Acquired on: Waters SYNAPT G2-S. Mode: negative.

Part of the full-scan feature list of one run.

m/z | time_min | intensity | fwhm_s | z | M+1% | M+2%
240.123 | 4.18 | 4.5e2 | 5 | - | - | -
577.112 | 4.18 | 4.5e2 | 35 | - | - | -
435.216 | 4.18 | 4.4e2 | 11 | - | - | -
258.988 | 4.18 | 4.1e2 | 8 | - | - | -
266.137 | 4.18 | 3.9e2 | 10 | - | - | -
174.055 | 4.18 | 3.4e2 | 4 | - | - | -
557.124 | 4.18 | 3.4e2 | 15 | - | - | -
455.148 | 4.18 | 3.3e2 | 6 | - | - | -
214.107 | 4.20 | 4.4e3 | 5 | 1 | 12 | -
377.177 | 4.20 | 1.2e3 | 5 | 1 | 21 | -
515.080 | 4.20 | 1.1e3 | 13 | - | - | -
511.113 | 4.20 | 6.5e2 | 5 | - | - | -
201.111 | 4.20 | 6.3e2 | 7 | - | - | -
405.170 | 4.20 | 5.7e2 | 9 | - | - | -
379.008 | 4.20 | 5.1e2 | 22 | - | - | -
429.167 | 4.20 | 4.5e2 | 7 | - | - | -
299.052 | 4.20 | 3.4e2 | 20 | - | - | -
491.072 | 4.20 | 2.6e2 | 7 | - | - | -
173.080 | 4.22 | 3.4e3 | 6 | - | - | -
129.091 | 4.22 | 1.2e3 | 5 | - | - | -
249.076 | 4.22 | 4.7e2 | 5 | - | - | -
265.141 | 4.22 | 3.8e2 | 14 | - | - | -
251.127 | 4.24 | 1.2e3 | 5 | - | - | -
243.122 | 4.24 | 1.1e3 | 6 | - | - | -
342.178 | 4.24 | 7.9e2 | 5 | - | - | -
371.167 | 4.24 | 7.5e2 | 8 | - | - | -
411.122 | 4.24 | 6.0e2 | 5 | - | - | -
213.113 | 4.24 | 3.9e2 | 8 | - | - | -
389.140 | 4.26 | 2.9e3 | 5 | 1 | 14 | 11
736.145 | 4.26 | 8.6e2 | 4 | - | - | -
278.102 | 4.26 | 7.0e2 | 5 | - | - | -
337.033 | 4.26 | 6.5e2 | 7 | - | - | -
473.100 | 4.26 | 6.4e2 | 7 | - | - | -
448.212 | 4.26 | 5.1e2 | 5 | - | - | -
517.093 | 4.26 | 4.8e2 | 4 | - | - | -
399.126 | 4.26 | 4.7e2 | 8 | - | - | -
242.995 | 4.26 | 4.4e2 | 19 | - | - | -
383.168 | 4.26 | 4.4e2 | 7 | - | - | -
225.112 | 4.26 | 3.2e2 | 9 | - | - | -
391.192 | 4.26 | 2.9e2 | 9 | - | - | -
